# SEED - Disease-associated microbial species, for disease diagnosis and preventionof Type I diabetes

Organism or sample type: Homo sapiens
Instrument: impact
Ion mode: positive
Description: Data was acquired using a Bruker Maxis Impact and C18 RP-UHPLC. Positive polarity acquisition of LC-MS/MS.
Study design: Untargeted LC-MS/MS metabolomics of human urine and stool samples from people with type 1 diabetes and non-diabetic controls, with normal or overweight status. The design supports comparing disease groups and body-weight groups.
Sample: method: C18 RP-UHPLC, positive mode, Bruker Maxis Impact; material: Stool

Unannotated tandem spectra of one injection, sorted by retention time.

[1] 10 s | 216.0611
large (above 33% of base peak): 197.0122 179.0030 105.0351
medium (8-33%): 200.9447 198.9955 198.9335 194.9469 193.9465 191.9410 174.9717 160.9898 158.9279 130.9328 95.0505 84.9588
small (below 8%): 165.9886

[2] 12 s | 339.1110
large (above 33% of base peak): 337.1051
medium (8-33%): 299.9019 105.0353
small (below 8%): 339.1094 337.1966 329.8903 310.9086 308.9064 296.9156 295.9127 290.8987 277.9076 269.9228 263.8792 258.9651 163.0765

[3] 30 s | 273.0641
large (above 33% of base peak): 191.0228 173.0124 165.0430 155.0020 147.0333 129.0219
medium (8-33%): 252.9609 234.9531 216.9428 210.9831 209.0328 193.0371 189.0061 177.0355 175.0286 174.0139 157.0153 145.0163 133.0438 111.0114
small (below 8%): 255.0112 253.1522 207.0152 198.9286 183.0547 174.9843 170.9961 163.0293 161.0179 159.0303 152.9850 151.0541 149.0632 137.0673 127.0082 105.0348

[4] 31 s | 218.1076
large (above 33% of base peak): 215.0224 197.0120 191.0223 105.0335
medium (8-33%): 218.1054 201.0437 193.0414 189.0061 179.0017 175.0257 174.9882 173.0112 167.0236 163.0294 160.9909 158.0591 157.0100 155.0033 149.0663 147.0329 145.0167 139.0325 129.0197 127.0072 121.0620 117.0015 116.1080 95.0583 77.0398 70.0668

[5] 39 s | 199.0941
large (above 33% of base peak): 176.9800 174.9817
medium (8-33%): 197.0115 194.9919 192.9883 180.1210 179.1174 179.0035 175.9792 158.9696 156.9727 151.1235 140.9603 138.9633 135.0918 133.0779 125.0033 120.9535 105.0422 95.0527 81.0445
small (below 8%): 185.0509 181.0750 175.0262 174.0006 165.0424 153.1006 152.9537 132.0447 121.0770 106.9932 91.0528 82.0544

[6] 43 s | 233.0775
large (above 33% of base peak): 216.9400 215.0223 207.0535 198.9321 197.0123 189.0418 160.9950 105.0339
medium (8-33%): 215.0833 212.9185 205.0642 205.0402 197.0741 187.1472 187.0281 185.0479 183.0312 179.0012 171.0280 171.0013 170.9677 163.0271 159.0287 157.0173 153.0078 151.0326 148.1129 145.0165 139.0067 137.0249 130.0834 121.0650 112.9927 97.0635 93.0698 86.0971

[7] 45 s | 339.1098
large (above 33% of base peak): 337.1041 157.0834
medium (8-33%): 209.1244 105.0335
small (below 8%): 339.1103 296.9138 295.9166 290.8952 276.9734 275.0411 258.9593 245.0354 241.0392 239.0180 234.9975 231.0527 229.0026 227.0256 219.0540 215.0158 210.9848 209.0704 207.0558 201.0425 191.0590 189.0419 187.0404 185.0462 163.0758

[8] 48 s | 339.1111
large (above 33% of base peak): 337.1047 157.0829
medium (8-33%): 339.1085 209.1277 207.0595 105.0340
small (below 8%): 308.9102 295.9235 291.0771 263.0232 261.1154 257.0355 245.0316 243.0992 242.0121 239.0290 237.0672 229.0362 219.0466 215.0207 212.9174 209.0746 191.0277 185.0077 181.0860 181.0503 175.0261 163.0744 163.0319 160.9902 149.0145 127.0397

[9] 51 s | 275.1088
large (above 33% of base peak): 252.9613 234.9512
medium (8-33%): 275.1096 259.1165 235.9521 216.9417
small (below 8%): 254.9591 253.9609 245.0300 236.9481 231.0508 230.9318 227.0181 221.0321 218.9437 217.9377 217.1054 207.0577 205.0406 203.0614 203.0198 201.0418 198.9299 197.0509 189.0423 187.0292 181.0351 177.0434 174.9819 171.0327 161.0446 157.0167 153.0250 109.0652 105.0339 84.9591

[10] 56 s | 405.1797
large (above 33% of base peak): 263.0796 245.0691 235.0849 217.0745 199.0644
medium (8-33%): 246.0721 227.0599 218.0789 181.0544
small (below 8%): 341.1661 323.1565 265.0830 264.0821 236.0884 233.0725 200.0658 163.0744

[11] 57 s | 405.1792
large (above 33% of base peak): 263.0803 245.0695 217.0747 199.0643
medium (8-33%): 235.0847 227.0594 218.0777 181.0527
small (below 8%): 341.1642 264.0829 246.0726 236.0890 215.0580 200.0655 127.0053

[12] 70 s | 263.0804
large (above 33% of base peak): 261.1309
medium (8-33%): 244.9363 234.9496
small (below 8%): 252.9635 221.0689 217.0686 216.9422 215.0233 203.0608 199.0633 197.0495 197.0113 191.0604 185.0491 179.0014 173.0497 149.0570 147.0320 144.9914 139.0394 105.0338 98.9855 84.9605

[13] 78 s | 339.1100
large (above 33% of base peak): 337.1047
medium (8-33%): 183.0991 181.0842 163.0769
small (below 8%): 339.1054 308.9078 296.9177 295.9215 294.9158 290.8937 263.0790 258.9607 247.0470 233.0679 229.0372 227.0602 225.0749 217.0739 203.0588 197.0501 185.0488 139.0415 137.0605 123.0439 105.0360

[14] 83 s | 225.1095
large (above 33% of base peak): 184.9693 174.9848
medium (8-33%): 225.1079 223.1436 223.0936 200.9467 176.9824 158.9889 156.9748 138.9635 126.0563 105.0360 84.9600
small (below 8%): 215.0164 202.9810 201.0456 197.0496 197.0150 194.9918 183.0326 181.0156 170.9618 166.9587 158.9693 125.0696 121.0308 120.9538

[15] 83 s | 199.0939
large (above 33% of base peak): 176.9801 174.9833 156.9733
medium (8-33%): 194.9894 192.9899 175.9800 158.9690 145.1341 140.9600 138.9617 128.1075 106.9904 105.0434 86.0954
small (below 8%): 197.0125 170.9615 157.9736 153.0222 152.9521 138.0678 134.9892 125.0005 120.9522 116.9753 98.9760 97.0085 95.0873 95.0477 78.9986

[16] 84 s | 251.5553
large (above 33% of base peak): 234.9510
medium (8-33%): 216.9412 198.9280 197.0107 139.0378
small (below 8%): 248.9393 245.0310 236.9516 235.9501 230.9304 227.0216 215.0230 211.0322 209.0102 191.9431 191.0007 185.0137 184.0043 183.0363 181.0150 179.0910 178.9958 174.9853 172.9652 170.9609 160.9904 148.9874 147.0414 140.0413 139.0063 128.9880 123.0430 116.9887 110.9761

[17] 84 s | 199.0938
large (above 33% of base peak): 176.9810 174.9814 158.9715 156.9743
medium (8-33%): 197.0164 194.9899 192.9883 179.0003 140.9581 138.9614 128.1078 125.0024 120.9542 106.9915 105.0373 86.0977
small (below 8%): 183.0352 177.9781 177.0457 175.9833 160.9928 152.9522 145.1344 137.0623 134.9408 97.0091 95.0522 79.0523

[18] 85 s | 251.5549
large (above 33% of base peak): 234.9509
medium (8-33%): 235.9519 227.0229 216.9398 215.0230 200.9478 198.9311 139.0390
small (below 8%): 245.0325 239.0582 236.9553 230.9304 209.0104 202.0186 197.0100 191.0033 184.0030 183.0312 181.0488 181.0168 177.0231 174.9838 161.0587 160.9892 151.0358 146.9941 145.0157 128.9878 128.0709 123.0450 116.9859 110.9766 105.0431 98.9788 83.0501

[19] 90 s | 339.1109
large (above 33% of base peak): 337.1058
medium (8-33%): 303.0474 105.0337
small (below 8%): 339.1108 321.0584 313.9290 308.9041 281.0435 258.9664 257.0303 239.0589 221.0453 215.0557 215.0242 206.1206 197.0126 192.0376 183.0312 165.0872 163.0766 139.0381 137.0591

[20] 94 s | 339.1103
large (above 33% of base peak): 337.1038
medium (8-33%): 139.0368
small (below 8%): 339.1153 303.0511 285.0345 270.9235 258.9721 257.0686 256.0529 183.0974 183.0340 169.0474 165.0900 163.0769 147.0396 105.0345

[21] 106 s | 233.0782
large (above 33% of base peak): 216.9396 215.0228 198.9303 197.0104 158.0945
medium (8-33%): 230.9310 212.9153 199.0277 198.0188 194.9062 179.0044 176.9376 173.0472 170.9682 168.0824 165.0397 160.9934 158.9264 143.0681 141.0501 134.9465 105.0331 79.0541

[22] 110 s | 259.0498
large (above 33% of base peak): 252.9580 234.9507
medium (8-33%): 248.9404 236.9486 235.9523 230.9310 217.0388 216.9407 215.0228 212.9214 199.0260 198.9312 197.0489 142.9856
small (below 8%): 259.0517 254.9512 253.9593 241.0381 235.0487 233.0707 223.0225 215.0592 207.0509 197.0098 195.9070 194.9080 181.0183 175.0282 174.9875 173.0456 171.0355 169.0551 134.9429 133.9783 105.0348 98.9768

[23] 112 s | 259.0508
large (above 33% of base peak): 234.9512 217.0376
medium (8-33%): 252.9577 236.9474 235.9534 235.0476 230.9284 216.9385 199.0267 198.9303 197.0477
small (below 8%): 259.0507 254.9576 253.9601 248.9429 241.0419 233.0729 223.0290 216.0571 215.0231 199.9318 197.0123 194.9078 181.0147 179.0236 173.0467 171.0338 160.9911 155.0365 139.0776 125.0592 105.0341 98.9765

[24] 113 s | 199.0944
large (above 33% of base peak): 176.9782 174.9810
medium (8-33%): 197.0114 194.9903 192.9850 175.9732 171.0327 170.9641 158.9685 156.9692 140.9585 138.9623 125.0011 120.9528 106.9930 105.0350 84.9612
small (below 8%): 191.0617 189.0460 187.0264 184.9676 181.0195 179.0040 173.0482 169.0148 168.9651 161.0132 157.9741 151.0047 150.9558 143.0017 137.1036 132.9989 95.0605 95.0486

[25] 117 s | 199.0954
large (above 33% of base peak): 194.9908 176.9809 174.9816 156.9736
medium (8-33%): 187.0272 175.9759 158.9690 140.9580 138.9626 125.0025 84.9607
small (below 8%): 197.0103 192.9837 189.0408 179.0226 178.9819 177.9748 173.0440 171.0309 170.9621 169.0171 160.9945 155.0389 153.0239 152.9536 150.9587 134.9455 122.9521 120.9544 110.0373 106.9939 105.0445 97.0083 78.9968

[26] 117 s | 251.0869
large (above 33% of base peak): 234.9510
medium (8-33%): 216.9400 198.9315
small (below 8%): 235.9512 234.9020 217.0370 215.0222 203.0288 197.0131 191.9370 181.0531 174.9822 105.0318 95.0647

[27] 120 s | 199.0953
large (above 33% of base peak): 176.9803 174.9814
medium (8-33%): 197.0115 194.9884 158.9690 156.9701 152.9549 140.9598 138.9621 125.0030 106.9932 105.0440
small (below 8%): 192.9810 187.0283 177.9795 175.9776 173.0479 171.0322 169.0158 163.0151 157.0184 155.0402 153.0205 151.0426 147.0347 120.9524 97.0090

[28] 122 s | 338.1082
large (above 33% of base peak): 338.1065 312.9288 294.9177
medium (8-33%): 308.9056 305.0575 299.9042 296.9196 295.9212 290.8990 276.9071 275.0504 269.9242 258.9594 258.9020 235.0516 230.9298 221.0688 219.0524 217.0406 215.0187 197.0132 179.1109 105.0317

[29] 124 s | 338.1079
large (above 33% of base peak): 338.1086 312.9262 294.9186
medium (8-33%): 314.9283 308.9055 296.9179 295.9131 290.8934 276.9056 217.0372 215.0259 203.0635 185.0467 105.0341
small (below 8%): 271.0817 269.9215

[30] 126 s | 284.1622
large (above 33% of base peak): 235.0492 217.0386 114.0663
medium (8-33%): 269.9184 267.1664 267.0469 260.9157 249.1583 244.9375 234.9495 221.0675 219.1498 215.0223 199.0273 191.0589 189.0468 177.1390 155.0379
small (below 8%): 257.0695 237.1631 223.0930 221.1648 216.9433 210.9820 197.0150 193.1347 191.0243 185.0831 173.0483 165.1374 153.0224 147.0497 115.0669 98.9758 89.0590 86.0719
